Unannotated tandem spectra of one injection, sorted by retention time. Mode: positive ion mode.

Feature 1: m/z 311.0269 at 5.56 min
strong (>30%): 173.9322 171.9343
medium (5-30%): 303.1596 277.1810 231.1289 226.0574 225.0585 174.9353 172.9375 165.0724 152.0831 148.0827 145.9380 143.9401 139.0937 136.0829 122.0678 96.0530
weak (<5%): 260.1550 248.1551 243.1290 239.0472 238.0478 219.1296 201.1079 189.1083 172.0820 160.0826 134.0675 110.0682 98.0685 80.0474

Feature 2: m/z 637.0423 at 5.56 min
strong (>30%): 635.0304 293.1760 276.1496 247.1237 177.1086 148.0827
medium (5-30%): 466.1024 465.1080 464.1036 449.0764 447.0782 319.1545 302.1284 294.1786 262.1346 259.1233 245.1080 234.1287 229.1138 217.1035 203.0874 200.0769 189.1082 188.0766 178.1118 165.1092 164.0773 162.0981 160.0825 152.0774 149.0864 122.0680 110.0684 100.0478 98.0684 96.0531

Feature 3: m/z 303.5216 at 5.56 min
strong (>30%): 173.9325 171.9343
medium (5-30%): 288.1492 262.1707 228.1183 218.0514 217.0521 216.1187 174.9353 145.9383 143.9403 122.0679
weak (<5%): 289.1520 263.1729 245.1447 233.1449 231.0407 230.0414 186.0970 176.0884 175.0805 174.0983 172.9373 160.0828 148.0827 145.0731 134.0677 133.0721 107.0571 96.0534

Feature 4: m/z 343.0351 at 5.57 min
strong (>30%): 173.9323 171.9344
medium (5-30%): 335.1492 327.0156 309.1706 174.9354 172.9378 145.9382 143.9402 100.0477
weak (<5%): 328.0151 326.0163 257.1077 245.1075 230.0972 215.0873 201.0717 190.9588 168.0771

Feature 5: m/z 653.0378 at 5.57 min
strong (>30%): 651.0261 335.1490 309.1704
medium (5-30%): 508.0752 506.0781 482.0965 480.0984 361.1283 336.1515 318.1228 310.1723 292.1445 259.0867 100.0480
weak (<5%): 622.0180 483.0999 481.1013 449.0406 362.1295 293.1307 288.1139 275.1179 274.1348 273.1505 271.0872 257.1080 248.1074 245.1068 243.0921 226.1029 222.1288 216.0714 215.0869 205.1036 181.0668 176.0774

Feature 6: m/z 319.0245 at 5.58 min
strong (>30%): 173.9308 171.9330
medium (5-30%): 293.1734 174.9340 172.9361 160.0806 148.0816 145.9370 143.9391 96.0524
weak (<5%): 276.1477 259.1215 247.1220 234.0533 233.0543 217.1015 189.1070 188.0753 177.1071 164.0761 162.0969 147.0889 134.0663 122.0669 110.0676 98.0679

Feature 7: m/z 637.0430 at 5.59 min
strong (>30%): 635.0259 293.1733 276.1473 247.1216 177.1071 148.0815
medium (5-30%): 466.0988 465.1033 464.1001 449.0719 447.0737 319.1519 302.1259 294.1754 262.1324 259.1212 245.1060 234.1272 229.1121 217.1010 203.0855 200.0755 189.1068 188.0750 165.1075 164.0760 162.0967 160.0812 152.0763 122.0669 100.0470 98.0678 96.0522
weak (<5%): 467.1007 241.1110 110.0672

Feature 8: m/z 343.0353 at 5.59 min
strong (>30%): 173.9310 171.9330
medium (5-30%): 335.1464 309.1684 174.9340 172.9363 145.9370 143.9392
weak (<5%): 327.0125 326.0142 274.1312 257.1064 215.0853 201.0700 190.9571 187.0902 100.0469

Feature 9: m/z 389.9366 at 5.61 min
strong (>30%): 122.0668
medium (5-30%): 139.0927 123.0697 110.0673 80.0468
weak (<5%): 388.2717 387.9274 251.8390 96.0526

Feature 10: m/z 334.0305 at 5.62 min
strong (>30%): 173.9307 171.9328
medium (5-30%): 190.9568 174.9339 172.9357 148.0813 145.9369 143.9387
weak (<5%): 326.0212 257.1061 256.1218 245.1056 241.1107 229.1108 227.0951 216.0708 215.0855 214.1010 199.0905 197.0748 188.9581 187.0916 177.1071 175.0911 163.0662 160.0805 146.0657 134.0654 122.0668 98.0675 96.0527

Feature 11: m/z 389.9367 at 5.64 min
strong (>30%): 122.0669
medium (5-30%): 139.0928 123.0699 110.0675 80.0469
weak (<5%): 388.2726 387.9279 251.8393 96.0524

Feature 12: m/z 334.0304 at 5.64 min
strong (>30%): 173.9312 171.9333
medium (5-30%): 172.9365 145.9372 143.9391
weak (<5%): 334.0275 257.1053 256.1231 245.1058 241.1105 229.1111 215.0860 214.1011 190.9571 188.9595 187.0921 177.1071 175.0920 174.9346 160.0814 148.0816 146.0663 122.0674 98.0682 96.0529

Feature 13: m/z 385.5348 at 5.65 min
strong (>30%): 122.0669
medium (5-30%): 324.0177 323.0183 284.1526 267.1266 255.1270 229.0417 228.0425 225.1059 173.9310 171.9332 139.0928 138.0172 134.0665 126.0174 110.0674 80.0468
weak (<5%): 322.0193 317.0183 249.8413 213.1064 190.9571 188.9595 175.0918 123.0704 96.0525

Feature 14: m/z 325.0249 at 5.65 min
strong (>30%): 173.9309 171.9331
medium (5-30%): 259.0844 216.0701 215.0853 189.0708 145.9370 143.9391
weak (<5%): 309.1684 257.1059 245.1067 233.0951 204.0698 203.0859 198.0599 188.9592 188.0753 187.0909 186.0595 176.0761 174.9343 173.0660 172.9362 170.0652 160.0811 148.0817 118.0605 100.0472

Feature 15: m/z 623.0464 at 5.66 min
strong (>30%): 621.0312 148.0816 122.0669
medium (5-30%): 620.0358 450.1049 277.1793 260.1533 248.1534 243.1272 231.1275 177.1074 160.0813 149.0843 139.0930 123.0698 110.0674 98.0679 96.0524
weak (<5%): 448.1071 433.0778 421.0790 312.0176 311.0193 310.0198 229.1116 219.1286 214.1015 201.1065 189.1070 165.1078 165.0715 163.0921 136.0822 134.0665 84.0529 80.0470

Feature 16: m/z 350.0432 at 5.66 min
strong (>30%): 173.9310 171.9331
medium (5-30%): 335.0201 334.0208 245.1062 215.0853 174.9341 172.9361 145.9370 143.9391
weak (<5%): 333.0216 323.1840 318.0076 317.0085 274.1322 257.1061 249.0584 248.0590 218.0848 203.0858 187.0915 186.0598 175.0889 160.0811 114.0621

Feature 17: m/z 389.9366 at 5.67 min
strong (>30%): 122.0671
medium (5-30%): 139.0930 123.0699 110.0676 80.0470
weak (<5%): 388.2732 387.9282 251.8396 96.0525

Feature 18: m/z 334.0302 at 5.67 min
strong (>30%): 173.9313 171.9333
medium (5-30%): 172.9366 160.0809 145.9373 143.9397
weak (<5%): 326.0234 257.1063 241.1121 232.0539 229.1116 226.1021 215.0859 214.1016 199.0915 190.9570 188.9593 187.0912 177.1073 175.0915 174.9346 148.0820 145.9537 134.0671 122.0671 98.0680 96.0525

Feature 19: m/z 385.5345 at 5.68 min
strong (>30%): 173.9314 171.9335 134.0667 126.0176 122.0671
medium (5-30%): 324.0177 323.0187 322.0191 317.0191 284.1526 267.1268 255.1272 229.0423 228.0431 225.1062 213.1067 190.9575 188.9595 175.0921 139.0932 138.0172 110.0677 80.0468
weak (<5%): 318.0179 268.1296 249.8415 243.1277 222.0435 208.0804 174.9343 172.9362 151.0927 145.9377 143.9397 128.0670 108.0079

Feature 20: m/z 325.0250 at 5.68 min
strong (>30%): 173.9312 171.9332
medium (5-30%): 259.0846 216.0702 215.0855 189.0710 145.9371 143.9390
weak (<5%): 309.1684 274.1320 257.1065 245.1063 233.0956 204.0705 203.0866 198.0596 190.9575 188.9592 188.0753 187.0915 186.0607 176.0758 175.0925 174.9343 173.0663 172.9364 170.0659 160.0812 148.0816 122.0671 100.0469

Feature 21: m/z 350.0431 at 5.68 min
strong (>30%): 173.9311 171.9332
medium (5-30%): 335.0206 334.0212 245.1066 215.0858 174.9343 172.9364 145.9372 143.9394
weak (<5%): 333.0221 323.1839 318.0082 274.1323 257.1064 249.0586 248.0599 218.0854 203.0860 187.0915 186.0603 175.0886 160.0812 114.0625

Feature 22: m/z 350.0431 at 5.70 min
strong (>30%): 173.9314 171.9336
medium (5-30%): 335.0206 334.0217 257.1069 245.1068 215.0858 174.9348 172.9369 145.9374 143.9396
weak (<5%): 333.0220 323.1835 319.0077 318.0091 274.1327 249.0593 248.0598 203.0865 198.0600 190.9576 187.0914 186.0605 175.0889 160.0818 114.0627

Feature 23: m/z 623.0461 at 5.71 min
strong (>30%): 621.0323 148.0820 122.0671
medium (5-30%): 620.0369 450.1052 277.1798 260.1540 248.1542 243.1277 231.1278 201.1070 177.1077 160.0817 149.0850 139.0933 123.0703 110.0678 98.0681 96.0526
weak (<5%): 539.9896 448.1072 433.0791 421.0796 419.0806 312.0186 310.0204 219.1299 218.1329 214.1020 189.1075 165.1078 163.0926 136.0824 134.0671 84.0530 80.0472

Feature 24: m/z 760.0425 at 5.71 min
strong (>30%): 758.0257 589.0955 587.0979 442.1488 416.1704
medium (5-30%): 729.0011 727.0024 615.0746 613.0774 590.0979 588.1005 443.1522 417.1731 366.1221 349.0985 274.1326 257.1064 207.0481
weak (<5%): 725.0046 591.0936 539.0488 468.1285 447.0581 445.0608 418.1669 337.0985 245.1069 160.0806

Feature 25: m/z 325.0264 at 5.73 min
strong (>30%): 173.9324 171.9343
medium (5-30%): 216.0714 215.0873 189.0724 172.9377 145.9382 143.9403
weak (<5%): 309.1716 276.1494 274.1344 259.1233 259.0866 257.1081 245.1077 244.1003 243.1291 233.0978 227.0985 204.0711 203.0878 190.9578 188.9607 188.0768 187.0924 186.0611 185.0771 175.0932 174.9352 173.0679 170.0667 160.0824 148.0822

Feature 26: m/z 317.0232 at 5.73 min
strong (>30%): 173.9323 171.9343
medium (5-30%): 160.0820 148.0827 145.9379 143.9400
weak (<5%): 293.1758 276.1505 259.1230 247.1232 233.0566 217.1031 189.1083 188.0765 177.1085 174.9353 172.9372 98.0687 96.0530

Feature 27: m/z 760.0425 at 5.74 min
strong (>30%): 758.0282 589.0986 587.1007 442.1512 416.1722
medium (5-30%): 729.0059 728.0086 727.0049 725.0080 615.0754 613.0796 590.1022 588.1036 539.0520 537.0534 468.1298 443.1524 418.1700 417.1747 366.1269 349.0992 337.1000 274.1339 257.1094 207.0495

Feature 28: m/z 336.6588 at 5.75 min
strong (>30%): 173.9322 171.9344
medium (5-30%): 241.1131 174.9357 172.9377 148.0828 145.9381 143.9402 122.0678
weak (<5%): 327.0251 326.0258 319.0189 258.1388 233.0561 229.1131 226.1026 214.1023 199.0925 190.9588 187.0926 177.1085 175.0918 160.0825 146.0669 134.0676 114.0628 98.0686 96.0530

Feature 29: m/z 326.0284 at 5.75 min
strong (>30%): 173.9331 171.9351
medium (5-30%): 259.0877 215.0886 189.0730 172.9385 145.9389 143.9409
weak (<5%): 309.1717 276.1507 274.1352 259.1237 257.1088 245.1089 244.1015 243.1298 233.0985 231.0936 229.1144 227.0992 216.0732 204.0722 203.0887 190.9594 188.9613 188.0774 187.0937 186.0626 185.0778 175.0935 174.9360 173.0750 160.0829 146.0668 134.0679 122.0683

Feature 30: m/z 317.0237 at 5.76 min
strong (>30%): 173.9331 171.9351
medium (5-30%): 160.0828 148.0835 145.9388 143.9410
weak (<5%): 293.1768 276.1510 247.1250 217.1037 189.1091 188.0777 177.1095 174.9366 172.9383 122.0686 98.0688 96.0534

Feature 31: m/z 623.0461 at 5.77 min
strong (>30%): 621.0384 148.0833 122.0683
medium (5-30%): 620.0427 450.1090 277.1824 260.1565 248.1566 243.1301 231.1301 218.1353 201.1088 177.1095 160.0830 149.0863 84.0537
weak (<5%): 539.9957 477.9800 448.1115 433.0832 421.0834 391.0622 338.0361 312.0216 229.1145 214.1044 189.1086 165.1095 163.0941 161.0859 139.0947 136.0835 123.0711 110.0689 98.0690 96.0533

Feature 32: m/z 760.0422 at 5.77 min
strong (>30%): 758.0325 589.1010 587.1031 442.1529 416.1738
medium (5-30%): 727.0110 615.0802 613.0824 590.1035 588.1063 468.1304 443.1548 418.1713 417.1767 274.1353 257.1089 207.0502
weak (<5%): 729.0146 634.0349 616.0809 591.1019 539.0526 447.0628 446.0760 445.0644 444.1526 366.1259 349.1003 337.1003 291.1618 245.1098 245.0662 215.0879 175.0934 160.0838

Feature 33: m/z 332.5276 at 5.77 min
strong (>30%): 173.9330 171.9350
medium (5-30%): 317.0223 148.0833 145.9386 143.9409 122.0684
weak (<5%): 326.0268 325.0273 319.0201 318.0213 316.0232 315.1609 243.1301 241.1142 232.0581 229.1141 226.1035 214.1037 199.0936 188.9618 177.1093 174.9360 172.9383 160.0831 146.0677 134.0679 98.0691 96.0535

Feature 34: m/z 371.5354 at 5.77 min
strong (>30%): 173.9332 171.9351
medium (5-30%): 299.0540 298.0552 286.0649 285.0657 260.1078 231.0823 229.1147 199.0935 187.0933 146.0676 145.9390 143.9406 124.0362 122.0684 112.0482
weak (<5%): 253.8400 251.8423 243.0841 241.1150 217.1150 216.1193 191.0884 190.9600 185.0785 175.0933 174.9363 172.9390

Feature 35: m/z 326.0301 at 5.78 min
strong (>30%): 173.9342 171.9362
medium (5-30%): 229.1152 174.9371 172.9393 145.9396 143.9418
weak (<5%): 309.1734 276.1523 259.1254 259.0898 257.1107 245.1106 244.1037 243.1313 231.0948 227.1001 216.0751 215.0905 190.9607 189.0747 188.9625 187.0945 185.0792 175.0944 173.0775 172.0717 160.0840 148.0839 146.0683 134.0691

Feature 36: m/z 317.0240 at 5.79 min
strong (>30%): 173.9340 171.9361
medium (5-30%): 217.1050 172.9391 160.0839 148.0843 145.9396 143.9417
weak (<5%): 293.1787 276.1528 247.1264 189.1104 188.0785 174.9371 122.0689 96.0542

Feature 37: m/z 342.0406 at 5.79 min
strong (>30%): 173.9340 171.9360
medium (5-30%): 327.0275 326.0288 325.0293 241.1155 229.1154 199.0943 188.9623 177.1104 174.9373 172.9392 148.0842 145.9393 143.9415 122.0691 114.0641 96.0539
weak (<5%): 333.1731 310.0166 258.1422 253.1156 241.0655 240.0661 232.0503 231.0520 216.0382 215.0390 190.9605 187.0940 172.0828 160.0842 134.0688 121.0609 98.0697

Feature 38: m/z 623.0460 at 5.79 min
strong (>30%): 623.0389 621.0414 148.0842
medium (5-30%): 620.0455 450.1115 277.1841 260.1581 248.1579 243.1315 231.1314 201.1100 177.1103 160.0840 149.0870 122.0689 84.0543
weak (<5%): 608.0166 539.9984 477.9823 448.1139 433.0855 421.0861 391.0638 338.0390 229.1162 218.1364 214.1047 189.1104 173.9340 165.1107 161.0873 139.0956 136.0843 110.0691 98.0697 96.0538

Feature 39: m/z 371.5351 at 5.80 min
strong (>30%): 173.9341 171.9361
medium (5-30%): 299.0555 298.0573 286.0655 285.0674 231.0845 229.1160 207.0509 174.9369 148.0840 145.9395 143.9418 124.0367 122.0690 112.0486
weak (<5%): 300.0472 287.0596 260.1109 251.8430 241.1170 217.1175 216.1203 199.0942 193.0797 190.9604 187.0949 177.1099 175.0941 172.9389 165.1110 160.0839 146.0684 134.0691 98.0692 96.0541

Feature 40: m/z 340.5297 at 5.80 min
strong (>30%): 173.9340 171.9361
medium (5-30%): 327.0279 326.0289 325.0299 241.1158 229.1157 199.0942 188.9626 177.1104 172.9395 148.0844 145.9397 143.9416 122.0691 114.0641
weak (<5%): 333.1732 310.0171 258.1423 253.1158 241.0652 240.0657 232.0509 231.0512 216.0382 215.0389 190.9606 187.0944 175.0948 174.9375 165.1104 160.0841 145.9574 121.0611 98.0697 96.0542

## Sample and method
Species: Agelas (sponge)
Study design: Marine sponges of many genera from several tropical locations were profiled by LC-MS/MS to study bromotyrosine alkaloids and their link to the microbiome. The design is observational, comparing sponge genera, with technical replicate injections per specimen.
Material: frozen sponge tissue
Setting: Solomon Islands
Method: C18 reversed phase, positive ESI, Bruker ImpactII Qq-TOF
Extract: dichloromethane-methanol (1:1)
Project: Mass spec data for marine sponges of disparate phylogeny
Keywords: Marine sponge, Natural products
Repository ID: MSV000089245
